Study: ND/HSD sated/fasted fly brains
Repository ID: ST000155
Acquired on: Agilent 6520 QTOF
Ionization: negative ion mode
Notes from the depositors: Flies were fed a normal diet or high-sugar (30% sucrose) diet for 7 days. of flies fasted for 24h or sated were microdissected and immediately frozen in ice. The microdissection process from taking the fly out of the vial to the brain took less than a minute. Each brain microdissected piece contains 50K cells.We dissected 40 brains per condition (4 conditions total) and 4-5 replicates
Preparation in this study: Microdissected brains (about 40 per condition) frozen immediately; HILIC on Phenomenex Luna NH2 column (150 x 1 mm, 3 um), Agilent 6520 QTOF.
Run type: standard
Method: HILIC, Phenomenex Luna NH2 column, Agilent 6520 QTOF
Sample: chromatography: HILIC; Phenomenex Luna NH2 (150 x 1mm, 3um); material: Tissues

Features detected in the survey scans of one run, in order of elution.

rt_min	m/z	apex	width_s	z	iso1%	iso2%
24.65	285.099	6.8e2	10	-	-	-
24.66	208.069	9.3e2	45	-	-	-
24.66	340.893	6.6e2	24	-	-	-
24.66	350.914	5.3e2	22	-	-	-
24.68	595.796	1.0e3	15	-	-	-
24.68	614.785	8.7e2	19	-	-	-
24.68	459.833	6.3e2	7	-	-	-
24.68	576.811	5.5e2	13	-	-	-
24.70	379.912	1.1e3	23	-	-	-
24.70	786.757	7.8e2	75	-	-	-
24.70	248.869	5.7e2	13	-	-	-
24.71	313.902	9.2e2	45	-	-	-
24.71	356.990	7.6e2	13	-	-	-
24.71	630.785	6.2e2	11	-	-	-
24.71	177.038	6.1e2	50	-	-	-
24.71	397.044	6.1e2	12	-	-	-
24.73	348.854	7.3e2	8	-	-	-
24.73	551.814	7.1e2	9	-	-	-
24.73	804.773	6.6e2	18	-	-	-
24.75	143.106	8.6e2	9	-	-	-
24.75	556.808	5.8e2	21	-	-	-
24.76	452.824	6.4e2	22	-	-	-
24.76	289.910	5.9e2	14	-	-	-
24.76	408.875	5.4e2	4	-	-	-
24.78	417.865	6.4e2	14	-	-	-
24.78	611.778	5.6e2	7	-	-	-
24.80	143.109	9.0e2	15	-	-	-
24.80	786.763	6.3e2	7	-	-	-
24.81	735.768	7.4e2	52	-	-	-
24.81	390.865	7.2e2	34	-	-	-
24.83	761.767	9.7e2	97	1	69	-
24.83	559.810	7.1e2	46	-	-	-
24.83	285.099	5.9e2	8	-	-	-
24.83	291.086	5.8e2	13	-	-	-
24.83	216.910	5.4e2	7	-	-	-
24.85	330.905	1.3e3	23	-	-	-
24.85	276.928	1.1e3	41	-	-	-
24.85	272.880	1.1e3	9	-	-	-
24.85	248.971	9.3e2	11	-	-	-
24.86	271.882	6.9e2	11	-	-	-
24.86	674.788	6.2e2	36	1	59	-
24.88	176.979	9.5e2	12	-	-	-
24.88	253.018	9.0e2	35	-	-	-
24.88	502.839	8.8e2	6	-	-	-
24.88	478.841	8.3e2	9	-	-	-
24.88	672.749	7.3e2	41	-	-	-
24.88	249.017	6.3e2	22	-	-	-
24.88	296.878	5.5e2	12	-	-	-
24.90	285.047	1.0e3	22	-	-	-
24.90	332.891	9.7e2	24	-	-	-
24.90	197.039	8.8e2	36	-	-	-
24.90	459.825	7.7e2	11	-	-	-
24.90	551.809	6.5e2	11	-	-	-
24.91	355.851	6.1e2	37	-	-	-
24.93	134.972	1.1e3	30	-	-	-
24.93	561.813	6.8e2	10	-	-	-
24.93	699.784	6.8e2	12	-	-	-
24.93	983.998	5.7e2	19	-	-	-
24.93	216.917	5.7e2	4	-	-	-
24.93	193.902	5.3e2	18	-	-	-
24.95	254.957	1.3e3	21	-	-	-
24.95	295.890	7.4e2	13	-	-	-
24.96	838.743	8.5e2	134	-	-	-
24.96	171.138	7.7e2	24	-	-	-
24.96	681.795	7.4e2	5	-	-	-
24.96	366.887	6.7e2	47	-	-	-
24.96	362.895	5.7e2	29	-	-	-
24.98	233.043	1.0e3	9	-	-	-
24.98	287.912	9.0e2	57	-	-	-
24.98	195.937	6.4e2	33	-	-	-
24.98	648.808	5.6e2	19	-	-	-
25.00	631.793	6.3e2	15	-	-	-
25.01	726.786	6.4e2	76	-	-	-
25.03	276.880	9.0e2	43	-	-	-
25.05	621.827	9.5e2	10	-	-	-
25.05	604.813	8.0e2	17	-	-	-
25.05	168.960	7.9e2	13	-	-	-
25.06	492.800	8.9e2	81	-	-	-
25.08	595.788	1.1e3	11	-	-	-
25.10	733.765	6.3e2	36	-	-	-
25.10	271.878	6.3e2	12	-	-	-
25.10	340.896	6.2e2	12	-	-	-
25.10	598.821	5.7e2	16	-	-	-
25.11	276.883	9.2e2	9	-	-	-
25.11	332.884	8.8e2	20	-	-	-
25.11	593.774	6.0e2	15	-	-	-
25.11	559.803	5.6e2	22	-	-	-
25.13	276.930	1.2e3	32	-	-	-
25.13	275.878	8.3e2	18	-	-	-
25.13	373.860	7.6e2	38	-	-	-
25.13	253.022	7.5e2	12	-	-	-
25.13	672.745	6.9e2	13	-	-	-
25.13	837.746	6.4e2	38	-	-	-
25.13	698.765	6.2e2	14	-	-	-
25.13	209.935	5.4e2	20	-	-	-
25.15	319.888	7.6e2	66	-	-	-
25.15	357.881	5.5e2	20	-	-	-
25.16	175.957	7.1e2	26	-	-	-
25.16	787.757	5.5e2	61	-	-	-
25.18	314.892	1.2e3	12	-	-	-
25.18	356.845	7.9e2	17	-	-	-
25.18	392.854	5.9e2	31	-	-	-
25.18	248.870	5.6e2	14	-	-	-
25.20	432.829	9.4e2	26	-	-	-
25.20	597.806	7.4e2	16	1	62	-
25.20	690.762	6.4e2	77	1	58	57
25.20	628.744	5.2e2	26	-	-	-
25.21	501.835	1.3e3	20	-	-	-
25.21	640.781	1.0e3	145	-	-	-
25.21	193.052	6.9e2	14	-	-	-
25.21	285.093	6.1e2	19	-	-	-
25.23	271.881	8.4e2	5	-	-	-
25.23	254.959	7.5e2	6	-	-	-
25.23	329.035	6.3e2	12	-	-	-
25.23	614.778	6.3e2	13	-	-	-
25.25	330.845	8.4e2	11	-	-	-
25.25	235.920	7.2e2	20	-	-	-
25.25	215.914	5.4e2	13	-	-	-
25.26	252.922	9.0e2	19	-	-	-
25.26	839.744	6.5e2	52	-	-	-
25.26	674.796	5.3e2	6	-	-	-
25.28	176.043	1.3e3	10	-	-	-
25.28	622.821	1.2e3	51	1	63	-
25.28	864.730	7.6e2	22	-	-	-
25.28	295.888	6.8e2	11	-	-	-
25.30	253.024	7.6e2	8	-	-	-
25.30	390.859	6.4e2	12	-	-	-
25.30	450.830	5.3e2	14	-	-	-
25.31	554.816	1.3e3	365	-	-	-
25.31	956.977	1.3e3	14	-	-	-
25.31	691.970	9.7e2	12	-	-	-
25.33	254.955	7.6e2	9	-	-	-
25.33	272.934	6.2e2	18	-	-	-
25.33	211.921	6.0e2	10	-	-	-
25.35	134.969	1.1e3	11	-	-	-
25.35	864.739	7.0e2	51	-	-	-
25.35	621.827	6.1e2	9	-	-	-
25.35	329.028	5.7e2	49	-	-	-
25.36	613.785	9.0e2	121	-	-	-
25.36	435.082	7.4e2	21	-	-	-
25.36	271.877	5.5e2	9	-	-	-
25.38	337.064	8.1e2	35	-	-	-
25.38	117.000	6.3e2	9	-	-	-
25.38	742.759	6.1e2	14	-	-	-
25.38	820.734	5.5e2	17	-	-	-
25.40	794.005	1.0e3	8	-	-	-
25.40	1062.017	7.8e2	19	-	-	-
25.40	356.849	7.1e2	21	-	-	-
25.40	614.786	6.5e2	16	-	-	-
25.40	559.804	6.3e2	15	-	-	-
25.40	452.830	5.8e2	8	-	-	-
25.40	605.997	5.7e2	11	-	-	-
25.40	673.766	5.6e2	10	-	-	-
25.40	538.810	5.4e2	14	-	-	-
25.41	255.232	1.1e3	43	-	-	-
25.41	330.847	9.8e2	32	-	-	-
25.41	141.017	8.9e2	7	-	-	-
25.41	216.917	7.0e2	12	-	-	-
25.41	544.851	6.4e2	7	-	-	-
25.41	283.265	6.4e2	22	-	-	-
25.41	235.920	6.3e2	6	-	-	-
25.41	271.882	6.2e2	13	-	-	-
25.41	434.831	5.3e2	12	-	-	-
25.43	630.795	8.8e2	85	1	63	51
25.43	332.883	8.8e2	9	-	-	-
25.43	276.880	8.2e2	22	-	-	-
25.43	761.763	8.1e2	15	-	-	-
25.43	345.008	6.1e2	22	-	-	-
25.43	215.911	5.6e2	18	-	-	-
25.45	143.107	8.1e2	19	-	-	-
25.45	654.745	6.8e2	24	-	-	-
25.45	392.851	6.4e2	8	-	-	-
25.45	417.866	5.8e2	12	-	-	-
25.46	700.798	1.0e3	37	-	-	-
25.46	348.858	7.3e2	45	-	-	-
25.48	233.042	1.0e3	7	-	-	-
25.48	581.811	7.4e2	60	-	-	-
25.48	736.765	6.8e2	103	-	-	-
25.50	734.769	1.3e3	119	-	-	-
25.50	255.236	9.7e2	11	-	-	-
25.50	700.792	9.6e2	29	-	-	-
25.50	252.924	8.7e2	10	-	-	-
25.50	343.997	8.5e2	13	-	-	-
25.50	400.866	7.2e2	10	-	-	-
25.50	362.894	6.7e2	20	-	-	-
25.50	735.763	6.2e2	12	-	-	-
25.50	863.736	5.8e2	23	-	-	-
25.50	778.781	5.5e2	14	-	-	-
25.50	659.789	5.2e2	29	-	-	-
25.51	319.886	6.9e2	13	-	-	-
25.51	865.735	5.7e2	63	1	62	-
25.51	717.758	5.5e2	68	-	-	-
25.53	560.807	1.0e3	14	-	-	-
25.53	683.786	9.2e2	23	-	-	-
25.53	287.914	8.5e2	31	-	-	-
25.53	316.876	5.6e2	10	-	-	-
25.55	371.871	1.2e3	17	-	-	-
25.55	640.780	1.1e3	57	-	-	-
25.55	168.964	9.1e2	27	-	-	-
25.55	141.018	8.1e2	37	-	-	-
25.55	699.793	7.4e2	63	-	-	-
25.55	356.993	6.9e2	19	-	-	-
25.55	296.880	5.6e2	36	-	-	-
25.56	175.959	6.4e2	16	-	-	-
25.56	654.752	5.4e2	10	-	-	-
25.56	397.040	5.3e2	14	-	-	-
25.58	295.889	9.6e2	35	-	-	-
25.58	177.042	8.3e2	10	-	-	-
25.58	198.906	5.2e2	14	-	-	-
25.60	317.891	9.6e2	100	-	-	-
25.60	171.138	7.0e2	20	-	-	-
25.60	701.794	6.7e2	89	-	-	-
25.61	197.037	7.6e2	23	-	-	-
25.61	115.076	6.1e2	23	-	-	-
25.63	350.855	6.7e2	13	-	-	-
25.63	165.136	5.4e2	15	-	-	-
25.65	340.894	7.4e2	36	-	-	-
25.66	432.834	9.4e2	20	-	-	-
25.66	581.815	7.4e2	69	-	-	-
25.66	561.807	7.1e2	20	-	-	-
25.66	614.779	6.8e2	7	-	-	-
25.68	285.045	8.7e2	16	-	-	-
25.68	593.780	7.2e2	46	-	-	-
25.70	611.784	5.5e2	25	-	-	-
25.73	716.759	8.6e2	144	-	-	-
25.73	248.973	8.1e2	17	-	-	-
25.73	356.845	6.8e2	13	-	-	-
25.73	538.801	5.3e2	29	-	-	-
25.75	478.836	9.0e2	138	-	-	-
25.75	551.816	9.0e2	18	-	-	-
25.75	684.788	6.8e2	81	-	-	-
25.75	839.744	6.1e2	52	1	62	-
25.75	674.793	5.3e2	20	-	-	-
25.76	176.978	9.2e2	47	-	-	-
25.76	253.019	8.6e2	35	-	-	-
25.76	698.754	6.5e2	41	-	-	-
25.76	562.840	6.1e2	13	-	-	-
25.78	254.957	1.1e3	33	-	-	-
25.78	348.855	6.2e2	16	-	-	-
25.78	418.858	5.7e2	14	-	-	-
25.78	296.885	5.5e2	10	-	-	-
25.80	759.768	8.6e2	126	-	-	-
25.81	211.915	1.0e3	9	-	-	-
25.81	459.831	6.1e2	76	-	-	-
25.81	538.807	5.8e2	11	-	-	-
25.81	359.878	5.4e2	8	-	-	-
25.83	168.961	1.2e3	13	-	-	-
25.85	614.781	7.6e2	8	-	-	-
25.85	452.818	5.8e2	10	-	-	-
25.86	314.893	1.3e3	25	-	-	-
25.86	313.906	6.5e2	22	-	-	-
25.86	392.854	6.3e2	20	-	-	-
25.86	216.916	6.2e2	13	-	-	-
25.88	287.909	9.6e2	6	-	-	-
25.91	381.906	6.5e2	33	-	-	-
25.91	235.921	6.3e2	26	-	-	-
25.91	296.876	5.2e2	5	-	-	-
25.93	432.832	1.1e3	65	-	-	-
25.93	400.859	8.1e2	16	-	-	-
25.93	683.790	7.6e2	48	-	-	-
25.93	598.817	6.2e2	39	-	-	-
25.93	357.884	5.8e2	16	-	-	-
25.95	516.800	9.1e2	12	-	-	-
25.95	672.749	7.9e2	53	-	-	-
25.95	436.855	5.5e2	13	-	-	-
25.96	330.847	1.0e3	8	-	-	-
25.96	168.965	7.9e2	6	-	-	-
25.96	733.769	5.4e2	7	-	-	-
25.98	313.900	8.4e2	27	-	-	-
25.98	631.791	5.2e2	21	-	-	-
26.00	208.069	8.8e2	25	-	-	-
26.00	641.778	5.3e2	21	-	-	-
26.01	537.801	1.0e3	12	-	-	-
26.01	253.018	9.5e2	13	-	-	-
26.01	838.745	8.3e2	39	-	-	-
26.01	551.808	7.5e2	15	-	-	-
26.01	392.849	6.0e2	8	-	-	-
26.03	655.782	9.1e2	7	-	-	-
26.03	562.835	6.2e2	8	-	-	-
26.05	614.786	6.7e2	5	-	-	-
26.05	674.793	6.3e2	12	1	63	-
26.06	285.049	9.9e2	42	-	-	-
26.06	452.830	6.4e2	15	-	-	-
26.06	357.878	6.4e2	22	-	-	-
26.08	614.777	8.4e2	6	-	-	-
26.08	356.995	7.1e2	42	-	-	-
26.08	698.753	7.0e2	7	-	-	-
26.08	366.886	6.5e2	11	-	-	-
26.08	408.822	6.5e2	7	-	-	-
26.10	98.953	1.3e3	121	-	-	-
26.10	255.233	1.1e3	48	-	-	-
26.10	236.912	6.2e2	8	-	-	-
26.10	397.040	5.8e2	31	-	-	-
26.11	275.882	9.7e2	6	-	-	-
26.11	551.818	8.5e2	19	-	-	-
26.11	319.887	7.5e2	25	-	-	-
26.11	295.887	6.7e2	15	-	-	-
26.11	733.765	5.6e2	11	-	-	-
26.13	143.108	8.6e2	14	-	-	-
26.13	492.798	8.0e2	36	-	-	-
26.13	593.778	6.7e2	79	-	-	-
26.13	320.888	6.0e2	45	-	-	-
26.13	742.754	5.8e2	29	-	-	-
26.13	422.865	5.4e2	8	-	-	-
26.15	595.791	1.2e3	11	-	-	-
26.15	254.952	1.2e3	8	-	-	-
26.15	276.930	9.1e2	33	-	-	-
26.15	654.752	7.5e2	32	-	-	-
26.15	434.821	6.4e2	9	-	-	-
26.16	276.879	9.6e2	58	-	-	-
26.16	390.866	8.0e2	51	-	-	-
26.16	699.794	7.3e2	38	-	-	-
26.16	362.894	7.1e2	45	-	-	-
26.16	521.003	5.4e2	7	-	-	-
26.18	175.957	9.1e2	66	-	-	-
26.18	198.957	7.8e2	8	-	-	-
26.18	313.901	7.0e2	7	-	-	-
26.18	271.880	6.7e2	50	-	-	-
26.18	319.884	5.7e2	7	-	-	-
26.18	582.809	5.7e2	12	-	-	-
26.20	622.820	9.2e2	46	-	-	-
26.20	176.980	8.1e2	22	-	-	-
26.20	348.858	8.0e2	45	-	-	-
26.20	211.922	7.8e2	5	-	-	-
26.20	171.139	7.0e2	25	-	-	-
26.20	604.812	6.3e2	57	-	-	-
26.20	698.760	5.4e2	8	-	-	-
26.21	655.793	1.3e3	57	-	-	-
26.21	673.776	5.7e2	6	-	-	-
26.23	681.793	8.2e2	24	-	-	-
26.23	289.908	6.6e2	13	-	-	-
26.23	216.916	6.4e2	6	-	-	-
26.25	198.954	1.0e3	58	-	-	-
26.25	537.808	9.1e2	13	-	-	-
26.25	452.824	6.4e2	5	-	-	-
26.26	726.790	5.7e2	7	-	-	-
26.26	611.791	5.2e2	23	-	-	-
26.28	432.828	9.0e2	21	-	-	-
26.28	761.766	8.9e2	103	-	-	-
26.28	197.039	6.2e2	20	-	-	-
26.30	537.803	8.5e2	7	-	-	-
26.30	516.814	8.1e2	10	-	-	-
26.30	561.806	7.8e2	13	-	-	-
26.30	319.889	7.4e2	12	-	-	-
26.30	512.797	5.8e2	36	-	-	-
26.30	285.097	5.8e2	29	-	-	-
26.30	316.878	5.5e2	9	-	-	-
26.31	208.071	8.9e2	36	-	-	-
26.31	684.786	5.8e2	60	-	-	-
26.33	864.737	7.3e2	49	-	-	-
26.33	598.816	6.2e2	13	-	-	-
26.33	698.752	6.1e2	4	-	-	-
26.33	283.265	5.2e2	13	-	-	-
26.35	152.930	6.8e2	13	-	-	-
26.36	459.828	6.6e2	6	-	-	-
26.36	555.812	5.7e2	31	-	-	-
26.36	392.856	5.7e2	15	-	-	-
26.38	134.973	1.1e3	94	-	-	-
26.38	491.801	8.9e2	119	-	-	-
26.38	276.882	8.4e2	11	-	-	-
26.38	804.763	7.1e2	24	1	69	-
26.38	400.862	7.0e2	24	-	-	-
26.40	276.931	1.1e3	12	-	-	-
26.40	379.908	9.5e2	37	-	-	-
26.40	295.887	6.2e2	8	-	-	-
26.40	356.853	6.2e2	14	-	-	-
26.40	438.878	5.4e2	6	-	-	-
26.41	735.770	9.4e2	69	-	-	-
26.41	397.041	6.0e2	9	-	-	-
26.41	614.788	5.5e2	9	-	-	-
26.43	314.893	1.3e3	16	-	-	-
26.43	287.912	1.1e3	30	-	-	-
26.43	193.903	7.4e2	9	-	-	-
26.43	362.901	5.3e2	8	-	-	-
26.45	176.977	9.7e2	15	-	-	-
26.45	551.816	7.3e2	7	-	-	-
26.46	639.783	1.2e3	162	-	-	-
26.46	252.922	1.1e3	57	-	-	-
26.46	373.862	6.9e2	84	-	-	-
26.46	197.037	6.2e2	6	-	-	-
26.46	733.768	5.8e2	13	-	-	-
26.46	806.760	5.8e2	24	-	-	-
26.48	254.956	1.1e3	33	-	-	-
26.48	762.771	7.2e2	17	-	-	-
26.48	366.888	6.7e2	27	-	-	-
26.48	344.001	5.4e2	7	-	-	-
26.50	550.768	1.1e3	127	-	-	-
26.50	275.881	1.1e3	88	-	-	-
26.50	340.893	7.8e2	15	-	-	-
26.50	726.787	6.1e2	10	-	-	-
26.50	709.772	5.8e2	58	-	-	-
26.50	350.858	5.7e2	8	-	-	-
26.50	417.869	5.2e2	58	-	-	-
26.51	364.889	1.3e3	127	-	-	-
26.51	640.780	9.5e2	23	-	-	-
26.51	381.902	6.3e2	18	-	-	-
26.53	672.754	1.1e3	51	1	52	-
26.53	134.972	1.1e3	62	-	-	-
26.53	516.803	9.9e2	20	-	-	-
26.53	882.743	5.2e2	58	-	-	-
